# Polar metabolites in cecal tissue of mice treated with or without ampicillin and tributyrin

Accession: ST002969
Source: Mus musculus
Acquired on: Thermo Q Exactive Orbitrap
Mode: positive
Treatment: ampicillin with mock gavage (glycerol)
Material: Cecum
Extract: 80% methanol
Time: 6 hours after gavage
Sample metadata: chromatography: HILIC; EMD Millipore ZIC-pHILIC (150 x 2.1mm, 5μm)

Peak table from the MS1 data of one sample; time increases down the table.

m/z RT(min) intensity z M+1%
195.123 8.82 9.0e4 - -
129.066 8.82 8.7e4 - -
261.121 8.82 8.3e4 - -
226.082 8.82 8.2e4 - -
150.077 8.82 7.5e4 - -
250.080 8.82 6.6e4 - -
98.060 8.82 6.5e4 - -
122.071 8.82 5.5e4 - -
332.185 8.82 5.5e4 - -
266.053 8.82 4.9e4 - -
128.143 8.82 4.1e4 - -
455.188 8.82 1.2e5 1 19
439.185 8.82 5.9e4 1 21
88.021 8.85 3.0e5 - -
157.170 8.85 2.9e5 - -
88.112 8.85 2.4e5 - -
158.081 8.85 1.9e5 - -
222.020 8.85 1.7e5 - -
132.065 8.85 1.6e5 - -
206.045 8.85 1.4e5 - -
122.081 8.85 1.1e5 - -
342.202 8.85 8.1e4 - -
178.122 8.85 6.5e4 - -
107.070 8.85 5.7e4 - -
154.086 8.85 5.5e4 - -
235.080 8.85 5.4e4 - -
304.211 8.85 5.1e4 - -
172.042 8.85 5.0e4 - -
76.039 8.85 4.9e4 - -
230.175 8.85 4.6e4 - -
149.082 8.88 1.9e5 - -
240.142 8.88 1.4e5 - -
144.048 8.88 8.0e4 - -
101.107 8.88 6.4e4 - -
166.107 8.88 5.3e4 - -
198.149 8.88 5.1e4 - -
447.092 8.89 3.8e5 1 23
88.050 8.91 1.1e5 - -
216.066 8.91 7.9e4 - -
182.081 8.91 5.2e4 - -
138.034 8.94 2.8e5 - -
88.021 8.98 3.3e5 - -
143.154 8.98 2.2e5 - -
159.113 8.98 2.0e5 - -
60.081 8.98 1.9e5 - -
191.164 8.98 1.8e5 - -
79.021 8.98 1.6e5 - -
191.111 8.98 1.4e5 - -
160.097 8.98 1.1e5 - -
214.099 8.98 7.0e4 - -
193.094 8.98 5.0e4 - -
276.196 9.01 4.4e5 - -
105.074 9.01 4.0e5 - -
162.112 9.01 2.5e5 - -
58.064 9.01 1.7e5 - -
84.055 9.01 1.7e5 - -
152.071 9.01 1.2e5 - -
252.048 9.01 1.0e5 - -
297.144 9.01 9.8e4 - -
126.055 9.01 8.1e4 - -
278.222 9.01 7.9e4 - -
216.098 9.04 5.6e5 - -
146.980 9.04 2.4e5 - -
209.069 9.04 1.6e5 - -
195.088 9.04 1.5e5 - -
135.030 9.04 1.3e5 - -
142.086 9.04 1.2e5 - -
315.158 9.04 1.1e5 - -
172.097 9.04 1.1e5 - -
101.115 9.04 1.0e5 - -
173.092 9.04 9.1e4 - -
458.195 9.05 8.5e4 1 27
162.076 9.07 1.7e5 - -
298.097 9.07 1.5e5 - -
404.218 9.07 1.4e5 - -
148.097 9.07 1.4e5 - -
64.016 9.07 1.1e5 - -
146.081 9.07 9.9e4 - -
839.662 9.08 1.4e5 - -
839.261 9.08 1.2e5 1 25
512.322 9.08 6.2e4 1 28
840.062 9.08 5.6e4 - -
699.552 9.08 4.1e4 - -
149.060 9.10 3.4e5 - -
207.113 9.10 3.3e5 - -
190.086 9.10 3.0e5 - -
131.049 9.10 2.5e5 - -
134.117 9.10 2.4e5 - -
839.461 9.11 1.6e5 - -
839.862 9.11 1.0e5 - -
839.060 9.11 5.3e4 - -
103.054 9.13 4.4e5 - -
128.101 9.13 1.6e5 - -
118.044 9.13 1.4e5 - -
604.326 9.14 7.3e4 1 32
60.081 9.17 3.9e5 - -
102.091 9.17 3.5e5 - -
74.060 9.17 1.3e5 - -
565.176 9.17 1.2e5 1 29
478.097 9.17 4.8e4 1 19
118.122 9.20 5.9e5 - -
145.049 9.20 5.5e5 - -
168.090 9.20 2.7e5 - -
167.083 9.20 2.5e5 - -
587.158 9.20 1.4e5 1 24
603.132 9.20 6.1e4 1 25
572.234 9.20 5.4e4 1 26
445.110 9.20 4.9e4 1 19
321.202 9.23 6.4e5 - -
60.044 9.23 3.8e5 - -
118.128 9.23 2.5e5 - -
204.218 9.26 1.9e5 - -
60.081 9.29 3.8e5 - -
242.100 9.29 2.5e5 - -
438.378 9.29 7.9e4 - -
147.115 9.32 2.2e5 - -
118.045 9.32 1.9e5 - -
132.065 9.36 1.9e5 - -
538.249 9.36 4.1e4 1 28
148.122 9.39 1.8e5 - -
158.117 9.39 1.6e5 - -
699.886 9.39 5.4e4 - -
514.312 9.39 5.3e4 - -
202.118 9.42 5.1e5 - -
172.116 9.42 3.8e5 - -
602.311 9.43 6.0e4 1 36
133.099 9.45 5.3e5 - -
138.116 9.45 5.0e5 - -
370.233 9.45 4.6e5 - -
84.081 9.45 1.9e5 - -
72.081 9.45 1.6e5 - -
87.093 9.45 1.6e5 - -
178.122 9.45 1.3e5 - -
132.052 9.45 1.1e5 - -
91.107 9.45 1.1e5 - -
727.350 9.46 1.4e5 1 33
858.445 9.46 5.2e4 1 43
699.719 9.46 4.9e4 2 52
647.393 9.46 4.4e4 1 31
186.112 9.48 3.2e5 - -
175.071 9.48 1.6e5 - -
113.071 9.48 6.6e4 - -
55.054 9.48 5.4e4 - -
480.278 9.49 6.3e4 - -
157.170 9.51 2.6e5 - -
194.129 9.51 9.3e4 - -
173.092 9.51 7.2e4 - -
613.282 9.52 5.5e5 1 32
462.267 9.52 6.2e4 1 30
498.288 9.52 5.8e4 1 30
196.080 9.55 8.5e4 - -
151.061 9.55 6.8e4 - -
97.076 9.55 6.6e4 - -
124.039 9.55 6.4e4 - -
124.059 9.55 5.8e4 - -
533.326 9.55 6.4e4 1 31
322.106 9.58 1.6e5 - -
271.093 9.58 1.2e5 - -
139.050 9.58 1.0e5 - -
140.082 9.58 7.9e4 - -
183.106 9.58 5.4e4 - -
182.081 9.58 5.2e4 - -
62.060 9.58 4.7e4 - -
187.057 9.58 4.3e4 - -
105.067 9.58 4.2e4 - -
615.179 9.58 5.4e4 1 44
94.065 9.61 4.5e5 - -
114.091 9.61 4.5e5 - -
125.071 9.61 1.5e5 - -
338.341 9.61 1.4e5 - -
182.056 9.61 1.2e5 - -
148.097 9.61 8.6e4 - -
218.139 9.61 6.8e4 - -
109.101 9.61 6.7e4 - -
123.093 9.61 6.3e4 - -
313.175 9.61 5.9e4 - -
257.149 9.61 5.3e4 - -
89.071 9.61 5.2e4 - -
73.065 9.61 4.6e4 - -
372.151 9.64 4.7e5 1 15
138.043 9.64 4.4e5 - -
145.119 9.64 1.2e5 - -
142.086 9.64 1.2e5 - -
195.122 9.64 9.4e4 - -
178.072 9.64 6.3e4 - -
144.048 9.64 5.6e4 - -
227.102 9.64 5.5e4 - -
152.070 9.64 5.4e4 - -
200.164 9.64 4.3e4 - -
480.176 9.65 1.2e5 1 22
439.194 9.65 4.3e4 - -
146.081 9.67 2.3e5 - -
400.182 9.67 2.2e5 - -
149.082 9.67 2.2e5 - -
147.065 9.67 1.9e5 - -
119.070 9.67 1.9e5 - -
288.228 9.67 1.8e5 - -
270.085 9.67 1.5e5 - -
133.072 9.67 1.4e5 - -
286.139 9.67 1.3e5 - -
103.039 9.67 1.3e5 - -
228.196 9.67 1.3e5 - -
103.131 9.67 1.0e5 - -
84.055 9.67 9.7e4 - -
237.123 9.67 8.5e4 - -
278.211 9.67 6.9e4 - -
342.202 9.67 5.0e4 - -
117.065 9.67 4.9e4 - -
502.158 9.68 2.4e5 1 22
518.132 9.68 4.4e4 1 18
166.079 9.71 7.0e4 - -
98.060 9.71 5.9e4 - -
176.092 9.71 5.7e4 - -
192.086 9.71 4.9e4 - -
100.050 9.74 1.8e5 - -
332.096 9.74 8.6e4 - -
89.059 9.74 8.4e4 - -
131.118 9.74 4.4e4 - -
558.167 9.74 4.5e4 - -
72.986 9.77 6.0e5 - -
152.057 9.77 4.7e5 - -
199.063 9.77 1.1e5 - -
182.060 9.77 7.0e4 - -
238.074 9.77 6.9e4 - -
371.237 9.77 5.7e4 - -
105.067 9.77 4.8e4 - -
490.277 9.78 4.5e4 1 29
178.053 9.80 2.8e5 - -
258.108 9.80 2.7e5 - -
126.066 9.80 1.7e5 - -
174.123 9.80 1.3e5 - -
255.134 9.80 1.1e5 - -
343.189 9.80 9.8e4 - -
125.107 9.80 8.2e4 - -
168.096 9.80 7.9e4 - -
192.050 9.80 7.7e4 - -
74.087 9.80 7.7e4 - -
107.070 9.80 5.4e4 - -
332.185 9.80 4.9e4 - -
57.021 9.80 4.7e4 - -
618.305 9.81 8.6e4 1 33
176.128 9.83 5.9e5 1 7
143.154 9.83 4.9e5 - -
289.139 9.83 2.8e5 - -
209.092 9.83 2.4e5 - -
79.021 9.83 1.9e5 - -
328.139 9.83 1.5e5 - -
87.093 9.83 1.3e5 - -
171.076 9.83 1.0e5 - -
180.145 9.83 9.2e4 - -
213.094 9.83 8.6e4 - -
245.186 9.83 8.1e4 - -
203.139 9.83 8.1e4 - -
245.642 9.83 5.8e4 - -
193.133 9.83 5.4e4 - -
303.155 9.86 1.5e5 - -
91.107 9.86 1.4e5 - -
138.122 9.86 8.7e4 - -
132.052 9.86 7.8e4 - -
133.099 9.90 4.0e5 - -
431.097 9.90 3.7e5 1 32
112.087 9.90 1.6e5 - -
107.967 9.90 1.2e5 - -
170.081 9.90 1.2e5 - -
189.087 9.90 9.2e4 - -
141.123 9.90 6.6e4 - -
255.145 9.90 6.1e4 - -
174.076 9.90 4.7e4 - -
377.250 9.90 4.4e4 - -
75.055 9.90 4.2e4 - -
487.233 9.90 4.3e4 - -
353.191 9.93 3.5e5 1 18
194.102 9.93 2.3e5 - -
191.111 9.93 1.7e5 - -
244.191 9.93 1.5e5 - -
180.032 9.93 1.3e5 - -
176.092 9.93 1.2e5 - -
80.049 9.93 1.2e5 - -
138.091 9.93 9.1e4 - -
297.144 9.93 5.1e4 - -
156.077 9.93 5.0e4 - -
128.107 9.93 4.8e4 - -
200.164 9.93 4.5e4 - -
72.986 9.96 3.6e5 - -
205.090 9.96 1.6e5 - -
248.093 9.96 6.4e4 - -
168.096 9.96 5.6e4 - -
244.119 9.96 5.4e4 - -
110.060 9.96 5.2e4 - -
112.075 9.96 5.1e4 - -
101.060 9.96 4.7e4 - -
174.112 9.99 2.4e5 - -
130.061 9.99 2.1e5 - -
56.050 9.99 2.1e5 - -
290.135 9.99 9.5e4 - -
230.158 9.99 6.1e4 - -
105.067 9.99 5.0e4 - -
158.154 10.02 3.4e5 1 10
246.108 10.02 9.8e4 - -
223.101 10.02 9.5e4 - -
172.181 10.02 7.4e4 - -
753.656 10.03 4.7e4 - -
100.075 10.06 4.2e5 - -
145.049 10.06 1.8e5 - -
95.060 10.06 1.6e5 - -
148.060 10.06 1.5e5 - -
122.081 10.06 1.4e5 - -
298.097 10.06 1.3e5 - -
172.097 10.06 8.6e4 - -
98.060 10.06 8.4e4 - -
159.076 10.06 8.0e4 - -
186.112 10.06 6.2e4 - -
144.158 10.06 4.3e4 - -
247.098 10.06 4.3e4 - -
84.044 10.09 3.3e5 1 8
74.096 10.09 3.0e5 - -
144.065 10.09 2.3e5 - -
325.160 10.09 2.3e5 1 17
120.065 10.09 1.9e5 - -
116.107 10.09 1.8e5 - -
148.097 10.09 1.5e5 - -
155.118 10.09 8.7e4 - -
96.044 10.09 6.5e4 - -
168.090 10.09 6.4e4 - -
127.050 10.09 6.2e4 - -
150.058 10.09 5.8e4 - -
205.118 10.09 5.2e4 - -
313.175 10.09 4.6e4 - -
115.058 10.09 4.6e4 - -
279.134 10.09 4.3e4 - -
486.188 10.09 2.2e5 1 21
675.294 10.09 4.7e4 1 32
150.112 10.12 5.4e5 1 8
113.107 10.12 3.9e5 1 7
246.095 10.12 2.2e5 - -
208.064 10.12 1.9e5 - -
240.142 10.12 1.3e5 - -
308.091 10.12 8.4e4 - -
242.158 10.12 4.3e4 - -
220.118 10.12 4.1e4 - -
446.196 10.13 5.8e5 1 22
464.206 10.13 4.0e5 1 22
697.276 10.13 5.9e4 1 33
160.133 10.15 4.0e5 1 10
129.102 10.15 2.8e5 - -
210.124 10.15 4.3e4 - -
109.076 10.15 4.2e4 - -
162.112 10.18 3.9e5 1 8
120.065 10.18 2.0e5 - -
193.097 10.18 1.3e5 - -
262.069 10.18 1.1e5 - -
78.956 10.18 4.7e4 - -
246.145 10.18 4.3e4 - -
236.149 10.21 2.9e5 1 8
74.060 10.21 1.6e5 - -
124.087 10.21 1.4e5 - -
226.180 10.21 1.1e5 - -
89.079 10.21 1.0e5 - -
171.149 10.21 1.0e5 - -
186.087 10.21 5.5e4 - -
139.050 10.21 4.5e4 - -
120.102 10.21 4.2e4 - -
332.185 10.21 4.2e4 - -
571.236 10.22 4.5e4 - -
134.081 10.25 5.0e5 - -
188.128 10.25 4.1e5 1 10
205.101 10.25 3.4e5 - -
83.060 10.25 2.9e5 - -
148.043 10.25 1.5e5 - -
245.161 10.25 1.2e5 - -
277.199 10.25 1.1e5 - -
322.143 10.25 1.0e5 - -
209.107 10.25 8.0e4 - -
342.202 10.25 6.7e4 - -
185.128 10.25 6.4e4 - -
105.067 10.25 5.8e4 - -
76.039 10.25 5.7e4 - -
133.069 10.25 5.1e4 - -
144.927 10.25 4.3e4 - -
214.180 10.25 4.2e4 - -
129.102 10.28 3.7e5 - -
223.107 10.28 9.9e4 - -
455.181 10.28 2.2e5 1 19
570.233 10.28 1.7e5 - -
72.044 10.31 4.8e4 - -
509.160 10.32 8.9e4 1 22
266.075 10.34 5.5e5 1 10
282.048 10.34 4.9e5 - -
56.050 10.34 3.7e5 - -
204.134 10.34 2.9e5 1 13
126.055 10.34 1.8e5 - -
111.055 10.34 1.1e5 - -
178.107 10.34 6.7e4 - -
316.136 10.34 6.1e4 - -
62.060 10.34 5.3e4 - -
201.087 10.34 5.2e4 - -
284.047 10.34 4.7e4 - -
477.163 10.35 1.6e5 1 20
276.144 10.37 1.2e5 - -
158.165 10.37 1.0e5 - -
